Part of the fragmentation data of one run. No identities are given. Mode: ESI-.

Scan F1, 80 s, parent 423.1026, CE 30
42.0004 : 123 | 113.0613 : 95 | 114.0532 : 36 | 126.0252 : 25 | 142.0444 : 53 |
162.0528 : 42 | 163.0264 : 85 | 174.0180 : 176 | 234.0405 : 999

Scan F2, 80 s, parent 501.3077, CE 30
78.9578 : 26 | 89.0278 : 15 | 117.0161 : 14 | 138.0563 : 11 | 141.0243 : 15 |
258.0611 : 20 | 401.2374 : 47 | 419.2538 : 255 | 474.2986 : 999 | 501.3131 : 63

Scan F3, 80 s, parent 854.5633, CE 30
45.0358 : 17 | 89.0237 : 54 | 116.9286 : 26 | 117.0183 : 415 | 179.0540 : 13 |
736.5401 : 999 | 780.5886 : 340 | 854.5633 : 375

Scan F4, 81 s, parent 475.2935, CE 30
78.9587 : 26 | 152.9947 : 23 | 208.0408 : 17 | 375.2323 : 24 | 393.2413 : 424 |
446.8557 : 14 | 448.2840 : 999 | 475.2909 : 13

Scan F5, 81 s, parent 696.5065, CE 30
614.4584 : 24 | 669.4987 : 960 | 694.3208 : 32 | 696.5051 : 999

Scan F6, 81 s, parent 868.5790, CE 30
89.0242 : 91 | 116.9291 : 20 | 117.0196 : 421 | 570.4897 : 20 | 750.5568 : 999 |
786.5335 : 22 | 794.5693 : 33 | 868.5806 : 421

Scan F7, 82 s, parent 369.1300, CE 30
41.9990 : 46 | 54.0351 : 21 | 97.9986 : 21 | 98.0065 : 28 | 98.0246 : 66 |
108.0067 : 29 | 126.0557 : 999 | 126.1395 : 32 | 138.0242 : 33 | 138.0567 : 21 |
140.0181 : 125 | 141.9971 : 38 | 151.9944 : 26 | 180.0293 : 43 | 184.0606 : 110 |
192.0768 : 49 | 199.0570 : 30 | 221.0745 : 31

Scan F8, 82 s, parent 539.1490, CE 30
61.9867 : 79 | 78.9583 : 335 | 143.0480 : 120 | 152.0350 : 124 | 156.0644 : 188 |
174.0200 : 133 | 250.0662 : 159 | 253.0854 : 160 | 270.0355 : 248 | 270.1872 : 124 |
299.0580 : 435 | 303.2273 : 438 | 303.2419 : 525 | 309.1016 : 265 | 343.0627 : 186 |
378.2542 : 196 | 395.2629 : 999 | 396.2717 : 700

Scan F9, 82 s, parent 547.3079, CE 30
111.0077 : 249 | 112.0417 : 209 | 184.0586 : 107 | 226.0713 : 158 | 251.2006 : 999 |
253.1011 : 501 | 279.1307 : 329 | 288.1498 : 579 | 299.0677 : 182 | 314.1365 : 93 |
332.1453 : 574 | 332.1682 : 72 | 387.1100 : 207 | 422.1899 : 539 | 459.2662 : 281 |
475.2577 : 286 | 503.2369 : 295 | 539.3272 : 244

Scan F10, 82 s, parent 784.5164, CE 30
737.5638 : 111 | 748.5148 : 502 | 748.5461 : 362 | 784.5088 : 999

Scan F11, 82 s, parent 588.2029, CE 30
124.0385 : 25 | 156.0671 : 370 | 184.0597 : 12 | 199.0572 : 36 | 210.0424 : 29 |
212.0546 : 17 | 222.0746 : 42 | 226.0683 : 37 | 228.0430 : 13 | 281.1118 : 22 |
353.1023 : 13 | 399.1399 : 999

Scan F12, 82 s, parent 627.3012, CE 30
43.0178 : 13 | 45.0346 : 42 | 89.0226 : 398 | 116.9241 : 15 | 117.0186 : 999 |
253.0979 : 38 | 273.1958 : 11 | 600.4494 : 17 | 627.3051 : 26

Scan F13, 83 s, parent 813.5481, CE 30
61.9888 : 999 | 750.5312 : 19 | 753.5662 : 56 | 813.5444 : 413

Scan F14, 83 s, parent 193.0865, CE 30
41.9977 : 999 | 59.0131 : 711 | 97.0278 : 607

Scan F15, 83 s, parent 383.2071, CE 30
67.0548 : 38 | 69.0374 : 65 | 81.0331 : 36 | 95.0501 : 73 | 97.0307 : 63 |
98.0351 : 52 | 99.0815 : 69 | 120.0451 : 82 | 137.0583 : 44 | 138.0559 : 177 |
139.0737 : 58 | 147.0203 : 42 | 151.1138 : 50 | 155.0743 : 79 | 258.0630 : 125 |
347.2594 : 999 | 365.2628 : 61 | 365.2726 : 83

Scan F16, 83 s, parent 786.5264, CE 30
89.0194 : 6 | 119.0346 : 7 | 163.0197 : 7 | 570.4927 : 38 | 597.2780 : 10 |
750.5535 : 415 | 750.5823 : 54 | 786.5319 : 999

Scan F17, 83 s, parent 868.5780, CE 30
45.0338 : 11 | 89.0239 : 100 | 116.9286 : 13 | 117.0187 : 369 | 570.4889 : 16 |
750.5528 : 999 | 808.6276 : 27 | 868.5765 : 404

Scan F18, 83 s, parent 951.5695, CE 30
623.3222 : 5 | 750.5522 : 18 | 863.4564 : 11 | 863.4916 : 16 | 863.5284 : 11 |
919.5464 : 97 | 951.5743 : 999

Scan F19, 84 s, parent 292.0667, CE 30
45.0383 : 20 | 61.9895 : 75 | 75.0077 : 999 | 79.9535 : 27 | 97.0279 : 39 |
103.0039 : 424 | 103.0417 : 61 | 106.9781 : 26 | 113.0231 : 16 | 124.0102 : 128 |
143.0340 : 107 | 159.0325 : 38 | 161.0435 : 13 | 161.0510 : 38

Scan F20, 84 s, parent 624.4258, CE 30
59.0137 : 5 | 253.0860 : 18 | 254.1019 : 16 | 284.2504 : 25 | 327.2301 : 51 |
328.2392 : 72 | 533.2118 : 15 | 597.4415 : 80 | 624.4315 : 999

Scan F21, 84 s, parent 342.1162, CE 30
42.0014 : 55 | 61.9884 : 336 | 84.0784 : 78 | 89.0253 : 161 | 113.0532 : 999 |
117.0190 : 92 | 135.0817 : 496 | 137.0608 : 300 | 142.0553 : 713 | 156.0655 : 427 |
206.0279 : 245

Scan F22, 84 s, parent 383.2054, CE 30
59.0135 : 32 | 81.0335 : 27 | 95.0490 : 29 | 99.0795 : 67 | 109.0305 : 16 |
112.0372 : 42 | 113.0256 : 21 | 120.0468 : 17 | 122.0410 : 33 | 125.0605 : 20 |
137.0597 : 32 | 138.0580 : 76 | 139.0756 : 56 | 151.1174 : 39 | 258.0623 : 133 |
347.2583 : 999 | 365.2689 : 120 | 365.2859 : 23

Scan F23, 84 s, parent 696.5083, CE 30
614.4508 : 49 | 669.4972 : 648 | 669.5670 : 8 | 669.5986 : 8 | 696.5058 : 999

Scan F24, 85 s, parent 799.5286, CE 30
61.9889 : 999 | 669.4982 : 255 | 696.5103 : 252 | 696.5547 : 16 | 799.5370 : 314

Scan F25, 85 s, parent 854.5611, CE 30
45.0350 : 15 | 75.0079 : 13 | 89.0245 : 67 | 103.0020 : 27 | 116.9277 : 25 |
117.0195 : 499 | 179.0530 : 30 | 303.2358 : 17 | 556.4388 : 11 | 556.4686 : 11 |
556.4802 : 19 | 736.5400 : 999 | 750.5591 : 80 | 780.5599 : 32 | 780.5974 : 177 |
854.5619 : 337

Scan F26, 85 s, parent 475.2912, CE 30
78.9582 : 27 | 152.9962 : 24 | 208.0373 : 25 | 239.2423 : 12 | 393.2404 : 383 |
448.2827 : 999 | 475.2844 : 14

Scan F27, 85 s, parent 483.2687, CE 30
117.0184 : 294 | 143.0357 : 163 | 152.9954 : 67 | 177.0676 : 145 | 223.1042 : 528 |
231.0765 : 83 | 250.1165 : 322 | 255.2307 : 999 | 393.2329 : 81 | 448.2840 : 576 |
448.3003 : 115

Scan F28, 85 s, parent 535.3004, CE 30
152.9909 : 94 | 163.0107 : 16 | 307.2639 : 999 | 418.1578 : 52 | 443.2344 : 80 |
535.3036 : 756

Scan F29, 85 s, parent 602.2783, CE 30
61.9879 : 357 | 117.0245 : 327 | 156.0630 : 284 | 413.1582 : 461 | 484.2811 : 999

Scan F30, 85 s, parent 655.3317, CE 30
43.0198 : 14 | 45.0368 : 190 | 89.0244 : 461 | 117.0190 : 999 | 163.0205 : 111 |
253.0825 : 104 | 253.0948 : 35 | 275.2021 : 919 | 301.2210 : 113 | 466.3008 : 94

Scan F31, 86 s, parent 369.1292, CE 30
54.0371 : 20 | 98.0047 : 64 | 98.0261 : 53 | 126.0549 : 999 | 138.0552 : 19 |
140.0186 : 79 | 150.9929 : 15 | 155.0374 : 15 | 155.0697 : 49 | 157.0387 : 79 |
166.0092 : 15 | 180.0296 : 63 | 184.0098 : 11 | 184.0591 : 27 | 192.0742 : 11 |
197.0355 : 22 | 212.0548 : 17 | 226.0748 : 18

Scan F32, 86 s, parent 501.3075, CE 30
78.9571 : 26 | 117.0245 : 12 | 152.0094 : 11 | 153.0006 : 32 | 347.2498 : 12 |
347.2654 : 12 | 401.2502 : 13 | 419.2538 : 328 | 474.2965 : 999 | 474.3416 : 16 |
501.3012 : 14 | 501.3150 : 46

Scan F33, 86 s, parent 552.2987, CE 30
61.9887 : 194 | 78.9594 : 136 | 177.0583 : 133 | 179.0488 : 36 | 253.0926 : 85 |
255.2301 : 468 | 256.2382 : 309 | 405.2784 : 134 | 405.2921 : 80 | 423.2835 : 999 |
423.3332 : 192 | 437.2983 : 223 | 538.3021 : 154 | 538.3230 : 123

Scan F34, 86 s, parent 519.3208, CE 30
78.9597 : 74 | 232.0671 : 63 | 283.2639 : 999 | 291.2339 : 178 | 330.1225 : 38 |
492.2988 : 439 | 492.3248 : 693 | 519.3260 : 285

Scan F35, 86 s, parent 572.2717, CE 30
59.0163 : 14 | 61.9889 : 364 | 138.0565 : 22 | 157.0487 : 12 | 179.0561 : 16 |
253.0943 : 143 | 254.0986 : 60 | 258.0596 : 102 | 258.0918 : 11 | 274.2024 : 20 |
275.2019 : 563 | 276.2039 : 999 | 347.2564 : 13 | 365.2660 : 32 | 545.3046 : 22

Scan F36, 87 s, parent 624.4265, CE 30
111.0146 : 13 | 111.0220 : 13 | 253.0956 : 18 | 284.2429 : 21 | 327.2365 : 13 |
328.2315 : 54 | 566.3452 : 34 | 624.4332 : 999

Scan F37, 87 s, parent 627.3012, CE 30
43.0199 : 11 | 45.0361 : 85 | 89.0241 : 427 | 117.0189 : 999 | 229.1922 : 10 |
253.0964 : 24 | 273.1832 : 28 | 624.4372 : 13

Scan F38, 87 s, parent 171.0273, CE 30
52.0155 : 244 | 53.0223 : 739 | 54.0344 : 995 | 96.9591 : 999

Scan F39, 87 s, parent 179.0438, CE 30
43.0196 : 797 | 45.0353 : 350 | 45.0392 : 350 | 59.0153 : 933 | 92.0266 : 999

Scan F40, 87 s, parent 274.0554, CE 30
41.9986 : 42 | 43.0188 : 23 | 61.9886 : 14 | 75.0083 : 300 | 93.0377 : 23 |
94.0307 : 17 | 97.0327 : 12 | 103.0007 : 107 | 120.0451 : 38 | 121.0283 : 77 |
122.0545 : 13 | 122.0625 : 65 | 123.0456 : 272 | 138.0556 : 27 | 150.0566 : 999 |
211.0728 : 17

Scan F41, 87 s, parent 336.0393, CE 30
43.0213 : 120 | 45.0349 : 583 | 59.0105 : 176 | 87.0110 : 85 | 89.0242 : 281 |
97.0297 : 180 | 99.0114 : 182 | 109.9953 : 96 | 113.0234 : 146 | 115.0376 : 74 |
117.0161 : 198 | 147.0092 : 527 | 175.0075 : 999 | 202.1636 : 65 | 264.2010 : 74 |
274.2230 : 303

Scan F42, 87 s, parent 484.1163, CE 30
61.9868 : 185 | 124.0381 : 435 | 130.0161 : 178 | 156.0696 : 781 | 222.0777 : 350 |
223.1041 : 467 | 226.0704 : 353 | 233.1125 : 358 | 251.1182 : 495 | 255.2318 : 999 |
256.2308 : 125 | 321.0740 : 560 | 399.1353 : 312

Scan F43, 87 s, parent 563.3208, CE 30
253.0958 : 879 | 283.2453 : 372 | 327.2326 : 999 | 339.9328 : 116

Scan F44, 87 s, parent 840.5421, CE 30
75.0033 : 60 | 103.0022 : 309 | 722.5213 : 27 | 736.5331 : 999 | 766.5274 : 193 |
766.5566 : 28 | 780.5172 : 56 | 840.5443 : 418

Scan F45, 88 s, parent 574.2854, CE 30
61.9885 : 999 | 156.0641 : 184 | 185.0445 : 162 | 210.0333 : 25 | 210.0431 : 45 |
226.0816 : 21 | 253.0963 : 16 | 254.0980 : 44 | 276.2031 : 97 | 277.0868 : 17 |
277.2122 : 80 | 278.2206 : 157 | 342.1164 : 44 | 342.1298 : 19 | 367.1009 : 89 |
367.1178 : 85 | 385.1269 : 141 | 538.3113 : 16

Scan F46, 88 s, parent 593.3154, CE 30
61.9873 : 14 | 75.0089 : 238 | 103.0032 : 999

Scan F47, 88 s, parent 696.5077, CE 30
614.4410 : 11 | 669.4967 : 719 | 696.5085 : 999

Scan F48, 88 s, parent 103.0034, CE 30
44.9994 : 999

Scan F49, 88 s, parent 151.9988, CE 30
45.9922 : 999 | 116.9321 : 598

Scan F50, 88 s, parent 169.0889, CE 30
41.9994 : 376 | 69.0351 : 963 | 95.0483 : 283 | 96.9574 : 999 | 125.0589 : 486

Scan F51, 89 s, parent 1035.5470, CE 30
75.0089 : 340 | 103.0028 : 664 | 397.1305 : 522 | 655.3036 : 503 | 655.3234 : 419 |
931.5230 : 999 | 1035.5503 : 948

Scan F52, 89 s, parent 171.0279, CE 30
52.0181 : 980 | 53.0218 : 990 | 54.0341 : 999

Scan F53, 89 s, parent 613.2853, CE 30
75.0084 : 417 | 103.0030 : 999 | 253.0904 : 25 | 273.1848 : 26

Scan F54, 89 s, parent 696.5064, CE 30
614.4449 : 26 | 669.4986 : 803 | 694.2933 : 10 | 696.5072 : 999

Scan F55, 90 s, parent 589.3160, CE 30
75.0093 : 100 | 103.0044 : 447 | 124.0433 : 66 | 156.0657 : 248 | 157.0675 : 115 |
199.0566 : 61 | 200.0731 : 57 | 211.0453 : 94 | 222.0808 : 56 | 249.1902 : 132 |
322.0819 : 48 | 354.1067 : 40 | 368.1093 : 57 | 399.1342 : 481 | 400.1432 : 999 |
464.3131 : 58 | 566.3425 : 198 | 566.3753 : 64

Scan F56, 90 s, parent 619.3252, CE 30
75.0078 : 163 | 103.0041 : 999 | 253.0923 : 33 | 403.2629 : 21 | 421.2608 : 64 |
475.2978 : 91 | 495.2539 : 175 | 539.2999 : 73 | 542.3333 : 49 | 560.3367 : 99 |
592.3302 : 102 | 592.3428 : 127 | 592.3670 : 887

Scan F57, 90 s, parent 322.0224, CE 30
65.9996 : 471 | 71.0169 : 22 | 75.0092 : 999 | 96.9600 : 234 | 102.9979 : 187 |
103.0064 : 147 | 108.0086 : 55 | 112.0439 : 84 | 141.0224 : 125 | 147.0131 : 160 |
175.0114 : 558 | 282.1252 : 664 | 295.1024 : 45

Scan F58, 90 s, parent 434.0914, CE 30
61.9894 : 486 | 75.0113 : 356 | 103.0038 : 418 | 159.0280 : 260 | 160.8809 : 261 |
377.2507 : 999

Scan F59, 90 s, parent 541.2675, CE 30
61.9879 : 630 | 235.0943 : 175 | 253.0934 : 546 | 305.1767 : 999 | 305.2527 : 599 |
334.2081 : 837

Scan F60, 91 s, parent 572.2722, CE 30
59.0141 : 14 | 61.9889 : 451 | 143.0390 : 11 | 235.0784 : 17 | 253.0954 : 220 |
254.0949 : 106 | 258.0582 : 24 | 273.1774 : 18 | 275.2015 : 458 | 275.3294 : 25 |
276.2049 : 999 | 365.2682 : 52

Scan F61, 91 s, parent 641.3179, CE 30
75.0109 : 302 | 103.0016 : 999 | 276.2021 : 55

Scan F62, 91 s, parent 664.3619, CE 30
75.0083 : 40 | 283.2536 : 62 | 393.2375 : 18 | 448.2725 : 527 | 448.2957 : 251 |
475.2947 : 999

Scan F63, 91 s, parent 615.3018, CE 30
75.0083 : 365 | 103.0036 : 999 | 275.2041 : 59

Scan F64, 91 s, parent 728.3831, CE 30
216.0855 : 999 | 538.3129 : 155 | 539.3004 : 440 | 539.4561 : 155

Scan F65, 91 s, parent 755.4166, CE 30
144.0174 : 42 | 566.3454 : 999 | 755.4069 : 335

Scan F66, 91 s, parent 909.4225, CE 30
156.0643 : 30 | 275.2013 : 29 | 399.1400 : 999 | 399.1731 : 13 | 399.1871 : 26 |
720.4908 : 81 | 720.5146 : 40 | 720.5385 : 12 | 746.5207 : 24 | 810.6343 : 153

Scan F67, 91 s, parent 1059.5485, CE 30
75.0046 : 57 | 75.0134 : 28 | 103.0034 : 853 | 397.1379 : 612 | 547.2365 : 205 |
699.3489 : 290 | 699.3907 : 406 | 870.5974 : 65 | 955.5535 : 339 | 1059.5574 : 999

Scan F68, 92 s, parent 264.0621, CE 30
42.0005 : 999 | 75.0107 : 427 | 109.0427 : 644 | 136.0127 : 144 | 174.0263 : 488 |
196.7765 : 173 | 196.8553 : 519 | 197.1015 : 519 | 197.8538 : 694 | 198.1065 : 347 |
198.8766 : 522 | 199.1161 : 522

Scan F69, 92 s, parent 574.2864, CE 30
61.9884 : 999 | 63.9916 : 11 | 156.0640 : 90 | 185.0435 : 41 | 198.0439 : 11 |
208.0662 : 13 | 210.0420 : 48 | 212.0644 : 23 | 226.0753 : 33 | 253.0900 : 56 |
254.0981 : 26 | 275.1985 : 17 | 276.2115 : 13 | 277.2142 : 72 | 278.2231 : 40 |
367.1196 : 46 | 385.1179 : 57 | 385.1362 : 20

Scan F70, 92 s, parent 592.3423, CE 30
75.0076 : 372 | 103.0015 : 999 | 152.9941 : 197 | 565.3146 : 833

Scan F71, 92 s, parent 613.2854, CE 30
75.0085 : 344 | 103.0028 : 999 | 253.0930 : 26 | 273.1814 : 24

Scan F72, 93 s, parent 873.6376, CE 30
61.9888 : 634 | 156.0678 : 67 | 365.2669 : 41 | 367.1171 : 41 | 385.1270 : 190 |
711.4972 : 172 | 754.5659 : 59 | 769.6011 : 268 | 810.6519 : 153 | 873.6339 : 999

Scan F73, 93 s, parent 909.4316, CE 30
199.0660 : 12 | 222.0778 : 11 | 226.0637 : 14 | 321.0735 : 24 | 327.2343 : 17 |
353.1025 : 14 | 379.1240 : 35 | 397.1214 : 26 | 399.1397 : 999 | 657.3353 : 19 |
720.4802 : 35 | 720.5043 : 86 | 877.5494 : 17 | 909.4358 : 17

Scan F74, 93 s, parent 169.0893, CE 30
43.0167 : 427 | 69.0350 : 405 | 95.0505 : 714 | 96.9601 : 640 | 107.0568 : 673 |
150.9719 : 999

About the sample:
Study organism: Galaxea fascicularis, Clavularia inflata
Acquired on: ABI Sciex 6600 TripleTOF
Study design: Two symbiotic corals, the stony coral Galaxea fascicularis and the soft coral Clavularia inflata, were exposed to acute heat stress (33 °C for 72 h) or kept at 27 °C. Whole holobiont metabolomes were compared to identify lineage-specific thermal responses.
Material: whole coral holobiont
Treatment: control (27 °C)
Method: HILIC, negative mode
Time: 72 h
Run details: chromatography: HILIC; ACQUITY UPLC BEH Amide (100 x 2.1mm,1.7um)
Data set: Lineage-Specific Thermal Tolerance Mechanisms in Stony and Soft Corals: Insights from Photophysiology and Metabolomics
Accession: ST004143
